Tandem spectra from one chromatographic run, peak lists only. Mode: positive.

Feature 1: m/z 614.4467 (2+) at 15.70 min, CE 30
87.0441 / 39%
97.4260 / 48%
99.0806 / 16%
101.0598 / 48%
101.0962 / 13%
115.0756 / 27%
117.0910 / 100%
131.0702 / 36%
157.1220 / 18%
175.1328 / 83%
233.1749 / 62%
291.2169 / 12%
309.2262 / 12%
349.2593 / 13%
407.3022 / 15%
465.3435 / 11%
469.2996 / 13%
491.8750 / 11%
560.0768 / 11%
656.8307 / 11%
1079.1901 / 12%
1225.1095 / 12%

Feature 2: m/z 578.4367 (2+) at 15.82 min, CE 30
87.0441 / 51%
97.4244 / 22%
99.0804 / 21%
101.0958 / 12%
108.0857 / 26%
115.0756 / 33%
117.0910 / 100%
157.1223 / 17%
175.1330 / 67%
204.1540 / 23%
233.1748 / 63%
241.6858 / 11%
262.1956 / 17%
270.7073 / 11%
291.2169 / 25%
299.7303 / 9%
309.2289 / 9%
328.7523 / 9%
349.2573 / 16%
407.3021 / 12%
465.3403 / 11%
569.9254 / 10%

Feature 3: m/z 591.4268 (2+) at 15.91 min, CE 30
87.0442 / 100%
90.3568 / 5%
97.0648 / 15%
97.4257 / 23%
99.0803 / 9%
101.0595 / 6%
101.0957 / 5%
115.0753 / 64%
117.0911 / 39%
133.0857 / 6%
157.1219 / 10%
175.1324 / 14%
203.5851 / 5%
233.1746 / 11%
269.7002 / 6%
344.8755 / 5%
503.9289 / 5%
591.4245 / 20%
829.0892 / 6%

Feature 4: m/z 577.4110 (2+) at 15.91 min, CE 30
86.8086 / 3%
87.0441 / 100%
93.4520 / 4%
97.4233 / 11%
99.0803 / 7%
101.0962 / 7%
115.0756 / 16%
117.0912 / 20%
127.5475 / 4%
129.0312 / 3%
157.1226 / 7%
175.1332 / 12%
197.1722 / 4%
203.1274 / 6%
233.1750 / 10%
320.3132 / 4%
395.2618 / 4%
397.0887 / 4%
412.1309 / 4%
701.3069 / 4%
771.8697 / 4%
963.7717 / 4%

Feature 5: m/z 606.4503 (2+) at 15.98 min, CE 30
87.0442 / 25%
89.0598 / 8%
97.0649 / 21%
97.4253 / 20%
99.0805 / 15%
101.0963 / 12%
115.0752 / 100%
117.0911 / 62%
133.0864 / 7%
157.1225 / 18%
159.1377 / 5%
175.0327 / 5%
175.1326 / 30%
233.1755 / 23%
240.6803 / 12%
251.1870 / 6%
290.2084 / 5%
291.2172 / 9%
298.7233 / 6%
317.2122 / 5%
479.1291 / 5%
1076.8511 / 5%

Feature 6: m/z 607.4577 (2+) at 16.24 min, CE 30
87.0441 / 89%
97.4226 / 17%
97.4294 / 8%
99.0804 / 23%
101.0962 / 17%
108.0857 / 27%
115.0754 / 47%
117.0910 / 100%
137.1065 / 7%
157.1225 / 24%
159.1381 / 8%
175.1330 / 66%
204.1540 / 15%
212.6670 / 11%
233.1751 / 56%
241.6876 / 15%
262.1953 / 18%
270.7094 / 13%
291.2161 / 20%
349.2585 / 11%
407.3022 / 13%
598.9414 / 7%

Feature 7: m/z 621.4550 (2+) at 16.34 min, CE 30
87.0442 / 100%
89.0599 / 7%
97.0650 / 12%
97.4236 / 30%
99.0803 / 12%
101.0595 / 9%
101.0961 / 8%
115.0754 / 41%
117.0910 / 50%
134.4605 / 6%
163.6757 / 8%
175.1329 / 27%
221.5046 / 7%
233.1744 / 19%
351.7930 / 6%
600.0585 / 6%
743.8074 / 7%
1091.9680 / 6%

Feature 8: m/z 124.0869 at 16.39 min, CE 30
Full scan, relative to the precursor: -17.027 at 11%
51.4178 / 73%
57.2696 / 82%
61.1578 / 65%
61.6190 / 62%
71.3052 / 100%
108.1638 / 73%

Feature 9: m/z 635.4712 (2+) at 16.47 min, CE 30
97.0649 / 23%
97.4234 / 27%
99.0806 / 11%
101.0962 / 9%
108.0855 / 6%
115.0753 / 100%
117.0909 / 55%
142.0617 / 6%
152.0614 / 7%
157.1222 / 12%
159.1384 / 10%
173.1176 / 7%
175.1326 / 33%
219.4962 / 7%
231.1586 / 10%
233.1749 / 23%
240.6816 / 12%
269.7022 / 13%
291.2158 / 14%
298.7209 / 9%
349.2581 / 10%
771.8231 / 8%

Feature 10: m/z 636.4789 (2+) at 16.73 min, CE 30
97.0648 / 9%
97.4260 / 17%
99.0805 / 18%
101.0964 / 11%
108.0858 / 16%
115.0755 / 42%
117.0910 / 100%
157.1226 / 17%
159.1384 / 8%
175.1329 / 66%
204.1529 / 17%
233.1747 / 53%
241.6885 / 10%
262.1949 / 18%
270.7090 / 12%
291.2163 / 26%
299.7315 / 10%
328.7519 / 7%
349.2586 / 13%
367.2698 / 10%
407.3002 / 16%
627.9655 / 10%

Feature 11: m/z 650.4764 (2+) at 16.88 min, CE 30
97.4272 / 35%
99.0803 / 21%
101.0596 / 10%
101.0962 / 16%
115.0754 / 57%
117.0910 / 100%
157.1224 / 39%
159.1379 / 15%
175.1330 / 85%
203.1276 / 17%
223.0805 / 10%
233.1750 / 63%
241.6879 / 11%
255.6850 / 14%
270.7084 / 17%
284.7076 / 22%
291.2166 / 27%
313.7271 / 17%
349.2585 / 11%
367.2667 / 10%
642.4654 / 10%
650.4782 / 10%

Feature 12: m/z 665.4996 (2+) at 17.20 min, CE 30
97.4272 / 20%
99.0805 / 17%
101.0961 / 15%
102.2070 / 6%
106.2609 / 8%
108.0859 / 22%
115.0753 / 44%
117.0909 / 100%
137.1072 / 10%
157.1223 / 21%
159.1369 / 8%
175.1328 / 50%
204.1535 / 11%
233.1750 / 42%
241.6877 / 18%
251.1854 / 6%
291.2165 / 15%
299.7296 / 10%
328.7491 / 7%
367.2719 / 7%
407.2999 / 14%
465.3398 / 9%

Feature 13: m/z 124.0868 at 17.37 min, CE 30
51.2404 / 75%
55.5639 / 83%
55.8394 / 100%
58.5046 / 80%
62.3327 / 79%
97.4259 / 100%

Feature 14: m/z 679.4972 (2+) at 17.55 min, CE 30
97.0647 / 17%
99.0804 / 32%
101.0960 / 20%
108.0859 / 9%
115.0753 / 66%
117.0910 / 100%
133.0861 / 11%
157.1228 / 37%
159.1379 / 12%
175.1329 / 60%
203.1271 / 11%
215.1639 / 9%
233.1749 / 45%
255.6859 / 17%
270.7102 / 16%
284.7055 / 12%
291.2179 / 9%
299.7277 / 9%
313.7285 / 12%
342.7499 / 11%
349.2576 / 13%
395.2646 / 12%

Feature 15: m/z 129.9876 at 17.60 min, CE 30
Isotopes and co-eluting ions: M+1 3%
54.2701 / 97%
55.5623 / 87%
71.0057 / 100%
77.3991 / 92%
79.6420 / 86%
122.4405 / 84%

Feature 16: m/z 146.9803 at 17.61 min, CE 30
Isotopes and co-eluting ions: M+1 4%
53.5081 / 3%
55.1610 / 3%
58.1249 / 3%
64.7787 / 3%
64.9276 / 20%
66.5803 / 5%
66.8343 / 3%
70.5665 / 4%
79.6703 / 4%
123.9643 / 100%
146.9801 / 9%

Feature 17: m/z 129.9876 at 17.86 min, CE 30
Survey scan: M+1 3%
52.1009 / 90%
60.0779 / 83%
61.5726 / 100%
97.4254 / 96%
103.0913 / 95%

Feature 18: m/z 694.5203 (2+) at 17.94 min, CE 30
97.0653 / 9%
97.4246 / 33%
99.0804 / 23%
101.0963 / 12%
115.0753 / 62%
117.0909 / 100%
133.0862 / 16%
157.1223 / 31%
159.1378 / 11%
175.1329 / 75%
204.1540 / 15%
233.1753 / 69%
241.6883 / 22%
262.1965 / 20%
270.7092 / 18%
291.2156 / 28%
299.7304 / 14%
328.7523 / 10%
349.2610 / 10%
407.3027 / 13%
686.0130 / 10%
771.4356 / 11%

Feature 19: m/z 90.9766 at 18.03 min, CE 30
65.1460 / 100%

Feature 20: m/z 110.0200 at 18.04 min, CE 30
59.3214 / 72%
60.8075 / 71%
62.2436 / 70%
65.7372 / 75%
70.0156 / 69%
70.0189 / 100%
89.3577 / 80%
90.7908 / 73%
100.6757 / 84%

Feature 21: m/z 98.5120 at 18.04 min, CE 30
70.0658 / 11%
72.9374 / 18%
79.0547 / 26%
81.0701 / 100%

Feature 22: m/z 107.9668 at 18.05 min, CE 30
68.2090 / 35%
69.0777 / 100%
85.3873 / 32%
97.4277 / 52%

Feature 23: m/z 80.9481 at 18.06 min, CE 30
54.0345 / 3%
56.9654 / 22%
72.0583 / 2%
79.0545 / 2%
80.9481 / 100%

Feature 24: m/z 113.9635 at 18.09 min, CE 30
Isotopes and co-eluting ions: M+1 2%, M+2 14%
52.6653 / 81%
70.5947 / 100%
85.3877 / 87%
85.8086 / 75%
96.0365 / 76%

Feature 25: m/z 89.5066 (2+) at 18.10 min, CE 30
55.9350 / 5%
71.9407 / 5%
72.9375 / 27%
74.9979 / 10%
75.4963 / 4%
77.9989 / 6%
84.0030 / 4%
86.5055 / 9%
87.0040 / 83%
88.0042 / 8%
96.0092 / 13%
97.0094 / 7%
98.5119 / 22%
108.9582 / 13%
110.0199 / 3%
112.9666 / 7%
113.9635 / 100%
115.9639 / 16%
116.9717 / 7%
131.9740 / 58%
133.9744 / 6%
154.9900 / 16%

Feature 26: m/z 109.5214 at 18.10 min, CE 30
50.9993 / 55%
66.2151 / 48%
70.0314 / 100%
91.6578 / 46%

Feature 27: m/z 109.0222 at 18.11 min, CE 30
65.2484 / 81%
66.2345 / 78%
67.3305 / 75%
70.2028 / 100%
70.5780 / 76%
89.9545 / 82%

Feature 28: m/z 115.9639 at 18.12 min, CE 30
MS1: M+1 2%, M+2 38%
53.9430 / 64%
56.5206 / 68%
70.0436 / 87%
70.0469 / 100%
100.7055 / 75%
108.7128 / 71%

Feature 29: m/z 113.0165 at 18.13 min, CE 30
54.9867 / 97%
94.7196 / 100%

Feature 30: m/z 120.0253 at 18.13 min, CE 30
53.7841 / 100%
56.6688 / 88%
62.3453 / 79%
63.6967 / 86%
78.2887 / 89%
91.1188 / 93%
96.1233 / 86%

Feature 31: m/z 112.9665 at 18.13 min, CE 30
67.5023 / 85%
70.9883 / 100%
73.0131 / 92%
86.0127 / 93%
89.5947 / 79%

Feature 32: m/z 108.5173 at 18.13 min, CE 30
64.8207 / 100%

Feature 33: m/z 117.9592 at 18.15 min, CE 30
50.7224 / 84%
76.6485 / 100%
94.0340 / 97%

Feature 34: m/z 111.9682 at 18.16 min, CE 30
57.1748 / 74%
59.5083 / 89%
66.1324 / 86%
78.3126 / 86%
97.4225 / 100%
109.8431 / 79%

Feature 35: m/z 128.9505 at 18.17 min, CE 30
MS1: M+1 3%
56.1395 / 88%
56.3510 / 88%
62.2804 / 84%
63.9441 / 98%
67.8205 / 89%
83.3839 / 100%
90.7374 / 87%
97.0870 / 90%

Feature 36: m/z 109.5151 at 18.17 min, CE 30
70.2478 / 87%
70.2511 / 100%

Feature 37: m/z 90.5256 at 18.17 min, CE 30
55.9350 / 2%
56.9653 / 2%
57.9354 / 25%
59.9307 / 4%
65.0392 / 2%
72.0813 / 6%
72.9375 / 8%
73.9380 / 3%
74.9380 / 3%
78.9995 / 4%
84.9460 / 5%
87.0042 / 12%
88.0043 / 100%
89.0019 / 16%

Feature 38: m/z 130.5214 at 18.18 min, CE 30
59.9281 / 91%
78.0877 / 91%
83.0850 / 100%
97.0092 / 82%

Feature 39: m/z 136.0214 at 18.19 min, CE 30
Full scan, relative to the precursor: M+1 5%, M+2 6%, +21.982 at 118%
75.3088 / 25%
85.7659 / 28%
108.1491 / 28%
136.0214 / 100%

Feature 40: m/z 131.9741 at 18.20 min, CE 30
70.0092 / 25%
88.0042 / 93%
89.0023 / 24%
97.0094 / 100%
100.0415 / 19%

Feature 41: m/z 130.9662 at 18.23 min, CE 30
64.0060 / 35%
85.0445 / 30%
88.0044 / 100%
97.0095 / 71%

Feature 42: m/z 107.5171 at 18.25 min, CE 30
52.5938 / 76%
63.4415 / 80%
69.9260 / 100%
91.9564 / 88%

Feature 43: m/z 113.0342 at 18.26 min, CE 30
61.7186 / 37%
61.7783 / 42%
69.4422 / 100%
69.9112 / 43%
90.3941 / 37%
96.5200 / 38%
104.0159 / 40%

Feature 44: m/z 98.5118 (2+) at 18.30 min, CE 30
55.0548 / 14%
55.9350 / 11%
56.9427 / 30%
57.9354 / 100%
70.0655 / 30%
71.9298 / 11%
72.9376 / 84%
79.0546 / 53%
81.0701 / 87%
87.0041 / 81%
87.5051 / 9%
87.8228 / 9%
88.0044 / 41%
90.9477 / 33%
96.0089 / 21%
97.0094 / 37%
98.5120 / 20%
113.9637 / 90%
115.9643 / 25%
116.9717 / 41%
131.9739 / 52%
133.9745 / 15%

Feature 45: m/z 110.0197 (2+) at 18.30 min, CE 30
60.0130 / 62%
65.8933 / 63%
69.9773 / 100%
87.5703 / 67%
118.5781 / 72%
147.0227 / 73%

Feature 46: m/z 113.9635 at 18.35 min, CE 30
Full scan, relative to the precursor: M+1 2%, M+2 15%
70.1754 / 100%
72.8716 / 62%
86.0659 / 70%

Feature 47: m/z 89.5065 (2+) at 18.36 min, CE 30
55.9351 / 5%
72.9376 / 24%
74.9979 / 3%
75.4964 / 4%
77.9991 / 5%
84.5013 / 2%
86.5055 / 4%
87.0041 / 83%
87.5058 / 5%
88.0042 / 5%
96.0093 / 16%
97.0095 / 5%
98.5120 / 20%
108.9583 / 12%
110.0201 / 3%
112.9668 / 3%
113.9636 / 100%
115.9640 / 10%
116.9719 / 3%
131.9742 / 61%
133.9746 / 4%
154.9902 / 13%

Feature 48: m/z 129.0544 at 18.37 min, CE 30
53.1894 / 69%
53.3559 / 56%
56.0659 / 58%
70.2624 / 100%
71.5867 / 79%
76.3213 / 56%
106.9633 / 63%

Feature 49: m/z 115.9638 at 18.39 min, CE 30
59.5780 / 100%
60.6173 / 85%
82.7822 / 95%
99.1889 / 95%
108.9185 / 84%

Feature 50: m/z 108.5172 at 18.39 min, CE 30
51.8788 / 80%
51.8912 / 95%
82.6682 / 98%
100.5389 / 100%

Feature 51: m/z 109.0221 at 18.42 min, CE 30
51.7224 / 83%
57.7816 / 74%
64.7917 / 86%
70.5977 / 85%
75.5830 / 100%
100.6182 / 89%

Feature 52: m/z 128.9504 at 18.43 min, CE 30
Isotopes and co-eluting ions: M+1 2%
52.5401 / 81%
54.7391 / 89%
63.4161 / 81%
65.6386 / 80%
82.6473 / 77%
96.3904 / 81%
112.3953 / 94%
125.7307 / 100%

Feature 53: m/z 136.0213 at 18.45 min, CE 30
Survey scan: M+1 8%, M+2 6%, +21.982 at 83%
58.5849 / 30%
66.1391 / 35%
68.1487 / 33%
70.7520 / 49%
72.7843 / 34%
75.7815 / 32%
78.2376 / 29%
84.4687 / 39%
86.7007 / 38%
97.4261 / 41%
118.9477 / 36%
136.0211 / 100%

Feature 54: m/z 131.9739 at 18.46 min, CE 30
54.3735 / 63%
54.6118 / 64%
57.8475 / 60%
68.5662 / 62%
97.4250 / 100%
110.4451 / 65%
112.2605 / 60%

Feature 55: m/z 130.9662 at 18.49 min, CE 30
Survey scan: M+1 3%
65.2708 / 70%
65.2920 / 59%
65.6806 / 59%
68.2912 / 65%
69.8068 / 82%
75.1033 / 60%
89.0103 / 67%
97.4246 / 100%
117.7550 / 73%

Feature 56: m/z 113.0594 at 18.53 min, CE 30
67.0649 / 48%
69.3145 / 100%
70.0040 / 40%
85.5221 / 41%
97.4255 / 57%
103.7612 / 54%

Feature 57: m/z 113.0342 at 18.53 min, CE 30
57.1123 / 96%
73.9690 / 88%
81.1634 / 94%
86.4100 / 100%
97.4246 / 98%
102.8076 / 88%

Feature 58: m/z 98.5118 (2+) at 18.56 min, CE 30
53.0393 / 9%
55.0549 / 12%
55.9349 / 7%
56.9428 / 12%
57.9354 / 34%
67.5139 / 6%
70.0658 / 18%
71.0496 / 10%
72.9375 / 33%
79.0545 / 39%
81.0701 / 100%
84.6393 / 6%
87.0043 / 42%
88.0043 / 12%
90.9476 / 10%
97.0097 / 16%
98.5118 / 12%
113.9636 / 39%
115.9637 / 10%
116.9720 / 12%
116.9945 / 7%
131.9741 / 29%

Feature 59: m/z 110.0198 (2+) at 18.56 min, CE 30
51.7453 / 65%
52.6316 / 61%
55.6009 / 63%
69.9746 / 100%
97.4253 / 77%
181.0924 / 74%
210.6445 / 71%
212.5320 / 81%

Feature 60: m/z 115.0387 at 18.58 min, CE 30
69.9585 / 83%
101.5857 / 100%

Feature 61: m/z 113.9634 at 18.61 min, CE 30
69.9879 / 100%
70.3468 / 63%
76.8132 / 64%
79.4527 / 72%
82.4077 / 60%
84.7746 / 58%
86.8477 / 65%
97.4259 / 86%
103.2660 / 61%

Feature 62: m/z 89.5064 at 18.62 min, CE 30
55.9350 / 5%
61.0289 / 2%
71.9407 / 2%
72.0812 / 4%
72.9376 / 26%
74.9980 / 5%
77.9990 / 6%
84.0031 / 2%
87.0041 / 100%
88.0042 / 5%

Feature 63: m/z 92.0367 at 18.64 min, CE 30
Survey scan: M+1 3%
52.0187 / 26%
59.9308 / 32%
89.0018 / 100%
90.0001 / 17%

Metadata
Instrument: Thermo Scientific Q Exactive Plus
